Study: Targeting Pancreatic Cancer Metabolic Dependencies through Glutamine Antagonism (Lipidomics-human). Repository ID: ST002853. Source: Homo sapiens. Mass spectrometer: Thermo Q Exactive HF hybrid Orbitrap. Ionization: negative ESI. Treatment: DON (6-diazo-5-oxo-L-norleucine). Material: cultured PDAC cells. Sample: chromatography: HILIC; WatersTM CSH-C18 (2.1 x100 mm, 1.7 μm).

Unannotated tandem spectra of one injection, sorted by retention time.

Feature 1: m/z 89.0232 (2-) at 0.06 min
```
1. 56.107  3
2. 57.323  4
3. 68.057  4
4. 77.726  9
5. 77.734  9
6. 77.739  9
7. 77.748  16
8. 77.753  6
9. 77.768  6
10. 77.773  16
11. 77.779  4
12. 77.784  13
13. 89.023  100
```

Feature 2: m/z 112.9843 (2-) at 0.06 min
```
1. 68.995  100
2. 77.725  6
3. 77.739  13
4. 77.747  11
5. 77.752  9
6. 77.767  5
7. 77.772  19
8. 77.783  16
9. 77.794  5
10. 112.984  5
11. 121.436  5
12. 121.453  9
13. 121.479  22
14. 121.496  7
15. 121.506  6
16. 121.518  13
17. 121.529  11
18. 121.550  8
```

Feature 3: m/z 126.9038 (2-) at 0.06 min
```
1. 77.747  1
2. 121.474  1
3. 121.523  1
4. 126.904  100
```

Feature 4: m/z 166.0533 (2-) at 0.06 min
```
1. 77.724  19
2. 77.733  18
3. 77.738  22
4. 77.747  45
5. 77.767  21
6. 77.773  23
7. 77.779  19
8. 77.784  19
9. 79.956  71
10. 121.448  17
11. 121.466  17
12. 121.475  57
13. 121.492  28
14. 121.503  19
15. 121.515  32
16. 121.526  33
17. 121.538  21
18. 166.053  100
```

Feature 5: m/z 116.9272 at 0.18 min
```
1. 77.711  2
2. 77.722  2
3. 77.726  4
4. 77.736  8
5. 77.746  10
6. 77.751  4
7. 77.768  11
8. 77.773  5
9. 77.781  9
10. 77.785  2
11. 77.793  3
12. 83.599  2
13. 93.488  2
14. 99.924  50
15. 116.927  100
```

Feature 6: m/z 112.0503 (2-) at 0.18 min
```
1. 77.734  1
2. 77.739  1
3. 77.750  2
4. 77.760  1
5. 77.767  1
6. 77.773  2
7. 77.777  1
8. 77.780  1
9. 77.785  1
10. 112.050  100
11. 121.451  1
12. 121.471  1
13. 121.481  2
14. 121.492  1
15. 121.501  2
16. 121.516  1
17. 121.526  1
18. 121.542  1
```

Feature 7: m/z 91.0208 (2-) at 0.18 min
```
1. 59.966  12
2. 74.990  100
3. 75.961  6
4. 77.746  3
5. 77.769  4
6. 91.021  14
7. 93.000  68
```

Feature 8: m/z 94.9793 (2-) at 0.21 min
```
1. 76.969  100
2. 77.739  4
3. 77.748  5
4. 77.770  3
5. 77.778  3
6. 94.979  37
```

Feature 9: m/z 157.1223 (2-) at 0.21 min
```
1. 77.712  2
2. 77.738  4
3. 77.747  6
4. 77.770  6
5. 77.776  2
6. 77.778  2
7. 77.783  5
8. 77.796  2
9. 90.970  3
10. 93.489  1
11. 121.458  3
12. 121.478  9
13. 121.497  5
14. 121.522  8
15. 121.538  2
16. 121.547  3
17. 130.039  2
18. 157.122  100
```

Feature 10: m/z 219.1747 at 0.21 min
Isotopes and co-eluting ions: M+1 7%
```
1. 133.064  12
2. 147.080  3
3. 165.869  2
4. 216.001  3
5. 219.175  100
```

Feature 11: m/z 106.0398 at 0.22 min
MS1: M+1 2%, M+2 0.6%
```
1. 64.018  11
2. 65.013  21
3. 106.040  100
```

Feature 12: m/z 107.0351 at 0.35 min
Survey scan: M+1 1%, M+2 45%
```
1. 65.013  96
2. 66.009  12
3. 107.035  100
```

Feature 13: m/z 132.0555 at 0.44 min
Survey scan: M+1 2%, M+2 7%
```
1. 50.002  24
2. 50.916  16
3. 65.013  21
4. 67.029  74
5. 81.045  23
6. 91.029  100
7. 105.044  22
8. 116.061  19
9. 132.055  92
```

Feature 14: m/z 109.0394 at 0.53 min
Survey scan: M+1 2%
```
1. 50.002  11
2. 58.028  12
3. 67.029  100
4. 82.029  29
5. 109.040  44
```

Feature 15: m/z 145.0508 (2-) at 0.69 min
```
1. 77.726  24
2. 77.736  32
3. 77.741  42
4. 77.751  81
5. 77.761  25
6. 77.766  23
7. 77.769  28
8. 77.774  78
9. 77.782  27
10. 77.787  36
11. 118.040  64
12. 121.453  37
13. 121.463  34
14. 121.483  100
15. 121.503  77
16. 121.512  27
17. 121.529  69
18. 121.543  28
```

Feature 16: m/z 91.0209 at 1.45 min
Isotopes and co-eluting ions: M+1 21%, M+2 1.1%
```
1. 50.002  5
2. 59.966  14
3. 74.990  100
4. 75.961  8
5. 91.021  9
```

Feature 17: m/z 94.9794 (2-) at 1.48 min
```
1. 76.969  100
2. 77.749  4
3. 77.769  4
4. 77.783  3
5. 94.979  38
```

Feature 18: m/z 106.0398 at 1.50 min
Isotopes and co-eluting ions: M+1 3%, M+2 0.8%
```
1. 64.018  16
2. 65.013  20
3. 70.925  3
4. 106.040  100
```

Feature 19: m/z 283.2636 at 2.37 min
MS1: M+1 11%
```
1. 77.713  1
2. 77.727  1
3. 77.736  2
4. 77.744  1
5. 77.749  5
6. 77.769  5
7. 77.780  3
8. 77.785  2
9. 93.488  1
10. 121.457  3
11. 121.473  4
12. 121.483  2
13. 121.498  5
14. 121.520  7
15. 121.543  3
16. 211.441  4
17. 283.264  100
```

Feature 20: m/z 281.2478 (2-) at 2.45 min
```
1. 77.738  3
2. 77.747  4
3. 77.753  3
4. 77.764  2
5. 77.772  6
6. 77.776  2
7. 77.780  2
8. 77.785  3
9. 121.456  3
10. 121.476  5
11. 121.486  3
12. 121.497  3
13. 121.507  2
14. 121.524  7
15. 121.532  2
16. 121.548  2
17. 211.664  4
18. 281.248  100
```

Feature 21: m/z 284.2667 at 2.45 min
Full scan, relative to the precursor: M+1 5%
```
1. 143.874  2
2. 210.991  8
3. 274.892  1
4. 284.267  100
```

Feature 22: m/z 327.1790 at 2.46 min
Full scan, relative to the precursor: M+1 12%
```
1. 81.952  2
2. 119.049  7
3. 120.053  1
4. 145.164  1
5. 183.011  4
6. 184.014  7
7. 185.006  33
8. 199.024  2
9. 212.204  4
10. 215.960  1
11. 327.183  100
```

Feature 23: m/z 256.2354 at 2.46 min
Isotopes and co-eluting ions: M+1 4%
```
1. 126.945  1
2. 211.197  7
3. 220.757  2
4. 225.278  1
5. 256.236  100
```

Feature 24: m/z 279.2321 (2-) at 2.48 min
```
1. 77.725  2
2. 77.737  5
3. 77.750  5
4. 77.768  3
5. 77.774  4
6. 77.784  5
7. 77.794  2
8. 121.433  2
9. 121.458  4
10. 121.472  4
11. 121.483  4
12. 121.498  5
13. 121.518  7
14. 121.528  3
15. 121.538  3
16. 121.548  2
17. 211.749  5
18. 279.232  100
```

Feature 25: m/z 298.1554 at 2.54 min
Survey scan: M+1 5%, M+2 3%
```
1. 79.956  3
2. 119.049  3
3. 120.052  4
4. 183.011  19
5. 184.014  21
6. 197.027  1
7. 198.030  1
8. 213.004  1
9. 296.259  4
10. 298.156  100
```

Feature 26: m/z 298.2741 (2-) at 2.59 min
```
1. 77.737  6
2. 77.745  4
3. 77.750  9
4. 77.773  9
5. 77.782  5
6. 79.956  10
7. 119.049  13
8. 120.052  10
9. 121.476  9
10. 121.502  6
11. 121.520  9
12. 121.533  6
13. 183.011  59
14. 184.014  61
15. 210.996  7
16. 268.265  5
17. 296.259  37
18. 298.275  100
```

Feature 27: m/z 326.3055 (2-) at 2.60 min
```
1. 77.749  10
2. 77.770  7
3. 77.777  5
4. 77.782  6
5. 79.956  15
6. 119.049  20
7. 120.052  16
8. 121.457  6
9. 121.474  8
10. 121.503  8
11. 121.526  9
12. 170.003  5
13. 183.011  100
14. 184.014  90
15. 197.026  5
16. 198.030  5
17. 324.290  17
18. 326.305  75
```

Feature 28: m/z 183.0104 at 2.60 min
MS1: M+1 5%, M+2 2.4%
```
1. 79.956  22
2. 86.875  9
3. 119.049  23
4. 183.011  100
```

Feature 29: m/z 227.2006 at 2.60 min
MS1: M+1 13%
```
1. 81.073  2
2. 212.895  4
3. 227.201  100
```

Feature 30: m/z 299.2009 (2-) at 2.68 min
```
1. 77.738  2
2. 77.746  1
3. 77.751  1
4. 77.770  3
5. 77.781  2
6. 119.049  1
7. 121.454  2
8. 121.480  3
9. 121.496  1
10. 121.516  2
11. 121.527  1
12. 121.537  2
13. 121.548  1
14. 184.014  1
15. 185.006  5
16. 211.509  3
17. 297.261  2
18. 299.201  100
```

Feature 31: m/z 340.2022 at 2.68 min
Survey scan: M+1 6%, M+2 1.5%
```
1. 62.061  1
2. 79.956  3
3. 119.049  4
4. 120.052  3
5. 163.112  2
6. 183.011  26
7. 184.014  19
8. 197.027  2
9. 198.029  2
10. 212.196  5
11. 212.939  1
12. 340.202  100
```

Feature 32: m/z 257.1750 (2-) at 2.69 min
```
1. 77.724  4
2. 77.737  9
3. 77.745  6
4. 77.751  7
5. 77.770  12
6. 77.780  8
7. 77.785  4
8. 81.033  21
9. 83.049  100
10. 121.449  6
11. 121.475  11
12. 121.491  5
13. 121.502  9
14. 121.523  15
15. 121.544  7
16. 145.050  4
17. 212.187  8
18. 257.175  9
```

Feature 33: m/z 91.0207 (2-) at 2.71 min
```
1. 50.002  4
2. 59.966  14
3. 74.990  100
4. 75.961  6
5. 77.738  4
6. 77.750  7
7. 77.771  8
8. 77.781  3
9. 91.021  8
10. 93.000  68
```

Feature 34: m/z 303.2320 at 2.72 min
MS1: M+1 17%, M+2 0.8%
```
1. 53.896  1
2. 303.232  100
```

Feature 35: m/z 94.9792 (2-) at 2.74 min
```
1. 76.969  100
2. 77.738  3
3. 77.751  3
4. 77.770  4
5. 94.979  35
```

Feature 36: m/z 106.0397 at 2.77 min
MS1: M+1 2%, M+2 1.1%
```
1. 64.018  14
2. 64.632  2
3. 65.013  16
4. 77.715  2
5. 77.724  3
6. 77.738  6
7. 77.746  3
8. 77.751  5
9. 77.766  2
10. 77.771  8
11. 77.777  3
12. 77.782  6
13. 77.788  2
14. 77.805  2
15. 83.587  2
16. 85.703  2
17. 93.487  2
18. 106.040  100
```

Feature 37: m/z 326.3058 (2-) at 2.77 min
```
1. 77.740  9
2. 77.751  13
3. 77.772  15
4. 77.785  8
5. 79.956  10
6. 119.049  13
7. 120.052  7
8. 121.460  8
9. 121.472  7
10. 121.483  15
11. 121.505  7
12. 121.523  18
13. 121.548  7
14. 183.011  48
15. 184.014  45
16. 210.996  17
17. 324.291  28
18. 326.305  100
```

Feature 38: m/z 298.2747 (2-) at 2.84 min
```
1. 77.738  9
2. 77.746  5
3. 77.752  7
4. 77.772  14
5. 77.782  9
6. 93.033  7
7. 121.433  4
8. 121.460  5
9. 121.476  14
10. 121.504  9
11. 121.525  13
12. 121.546  7
13. 183.011  9
14. 184.014  9
15. 211.076  19
16. 211.413  11
17. 296.259  33
18. 298.275  100
```

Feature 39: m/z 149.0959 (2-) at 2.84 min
```
1. 77.728  3
2. 77.739  7
3. 77.744  2
4. 77.750  10
5. 77.774  7
6. 77.782  6
7. 77.791  2
8. 77.796  2
9. 93.486  2
10. 121.436  2
11. 121.458  6
12. 121.480  12
13. 121.500  6
14. 121.527  10
15. 121.542  3
16. 133.065  4
17. 149.096  100
18. 166.572  2
```

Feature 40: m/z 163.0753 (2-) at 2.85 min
```
1. 77.752  3
2. 77.771  4
3. 121.028  4
4. 121.486  3
5. 121.525  6
6. 148.052  100
7. 163.075  7
```

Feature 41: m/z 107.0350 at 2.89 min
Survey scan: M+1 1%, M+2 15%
```
1. 65.013  100
2. 66.008  12
3. 107.035  87
```

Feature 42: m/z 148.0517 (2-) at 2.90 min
```
1. 77.723  7
2. 77.733  9
3. 77.744  7
4. 77.749  22
5. 77.760  9
6. 77.767  11
7. 77.773  12
8. 77.781  15
9. 121.028  16
10. 121.449  9
11. 121.469  11
12. 121.480  22
13. 121.490  7
14. 121.501  20
15. 121.516  17
16. 121.527  10
17. 121.542  16
18. 148.052  100
```

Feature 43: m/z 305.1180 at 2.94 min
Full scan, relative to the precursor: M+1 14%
```
1. 77.033  5
2. 86.977  6
3. 93.033  94
4. 122.044  5
5. 176.189  5
6. 199.076  20
7. 211.076  100
8. 305.118  48
```

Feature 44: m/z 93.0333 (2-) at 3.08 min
```
1. 65.038  4
2. 73.010  1
3. 74.990  3
4. 76.986  1
5. 77.723  2
6. 77.737  2
7. 77.745  4
8. 77.751  2
9. 77.759  2
10. 77.766  2
11. 77.771  6
12. 77.777  1
13. 77.781  4
14. 77.793  1
15. 77.805  1
16. 86.974  1
17. 93.033  100
18. 94.996  2
```

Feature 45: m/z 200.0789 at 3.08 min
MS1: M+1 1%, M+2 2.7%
```
1. 53.939  2
2. 58.049  2
3. 65.960  2
4. 93.033  32
5. 94.037  28
6. 128.120  2
7. 200.079  100
```

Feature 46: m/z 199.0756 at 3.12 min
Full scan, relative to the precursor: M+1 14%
```
1. 93.033  50
2. 95.049  2
3. 123.044  2
4. 199.076  100
```

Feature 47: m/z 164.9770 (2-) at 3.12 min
```
1. 62.963  4
2. 78.958  100
3. 130.989  5
4. 149.009  3
5. 164.977  41
```

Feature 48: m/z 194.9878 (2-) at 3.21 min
```
1. 77.735  7
2. 77.747  14
3. 77.753  7
4. 77.765  6
5. 77.769  10
6. 77.775  10
7. 77.784  9
8. 78.958  92
9. 121.457  10
10. 121.481  17
11. 121.494  6
12. 121.506  10
13. 121.522  19
14. 121.542  9
15. 121.552  5
16. 164.977  100
17. 194.988  26
18. 213.919  5
```

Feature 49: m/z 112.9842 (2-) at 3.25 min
```
1. 68.995  100
2. 112.984  3
```

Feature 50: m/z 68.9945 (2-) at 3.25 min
```
1. 68.995  100
2. 77.726  1
3. 77.738  1
4. 77.750  1
5. 77.771  2
6. 77.780  1
7. 77.785  1
8. 77.794  1
```

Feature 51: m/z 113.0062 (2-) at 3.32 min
```
1. 68.995  100
```

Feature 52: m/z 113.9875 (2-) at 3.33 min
```
1. 68.995  100
2. 69.998  92
3. 77.727  9
4. 77.737  19
5. 77.745  22
6. 77.751  14
7. 77.772  27
8. 77.784  14
9. 77.804  7
10. 93.484  7
11. 113.988  7
12. 121.453  15
13. 121.470  19
14. 121.481  19
15. 121.500  22
16. 121.523  35
17. 121.536  9
18. 121.546  15
```

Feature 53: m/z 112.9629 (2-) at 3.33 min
```
1. 68.995  100
```

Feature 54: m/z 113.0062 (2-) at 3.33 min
```
1. 68.995  100
```

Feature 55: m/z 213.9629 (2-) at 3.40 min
```
1. 57.974  16
2. 77.726  3
3. 77.736  6
4. 77.746  8
5. 77.752  4
6. 77.770  10
7. 77.775  3
8. 77.783  6
9. 121.456  5
10. 121.477  12
11. 121.486  3
12. 121.496  7
13. 121.506  3
14. 121.521  11
15. 121.547  4
16. 134.006  54
17. 150.001  11
18. 213.963  100
```

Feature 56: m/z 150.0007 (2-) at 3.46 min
```
1. 77.725  1
2. 77.737  2
3. 77.743  1
4. 77.749  2
5. 77.755  1
6. 77.761  1
7. 77.770  3
8. 77.775  1
9. 77.784  1
10. 93.485  1
11. 121.449  1
12. 121.470  2
13. 121.481  2
14. 121.494  2
15. 121.505  2
16. 121.522  3
17. 121.540  2
18. 150.001  100
```

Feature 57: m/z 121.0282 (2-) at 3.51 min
```
1. 66.335  1
2. 77.712  1
3. 77.719  1
4. 77.724  2
5. 77.732  2
6. 77.743  4
7. 77.765  3
8. 77.771  3
9. 77.775  1
10. 77.779  5
11. 77.814  1
12. 91.018  2
13. 92.025  3
14. 92.120  1
15. 93.033  3
16. 95.013  2
17. 108.020  4
18. 121.028  100
```

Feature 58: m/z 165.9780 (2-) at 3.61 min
```
1. 57.974  11
2. 77.723  1
3. 77.735  1
4. 77.743  1
5. 77.748  2
6. 77.766  1
7. 77.771  1
8. 77.781  1
9. 79.956  16
10. 102.034  1
11. 121.451  1
12. 121.476  2
13. 121.490  1
14. 121.501  1
15. 121.521  2
16. 121.540  2
17. 134.006  23
18. 165.978  100
```

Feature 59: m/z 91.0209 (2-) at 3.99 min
```
1. 50.002  5
2. 59.966  15
3. 74.990  100
4. 75.961  7
5. 77.743  5
6. 77.767  6
7. 91.021  7
8. 93.000  68
```

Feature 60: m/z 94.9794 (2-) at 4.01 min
```
1. 76.969  100
2. 77.768  5
3. 94.979  36
```
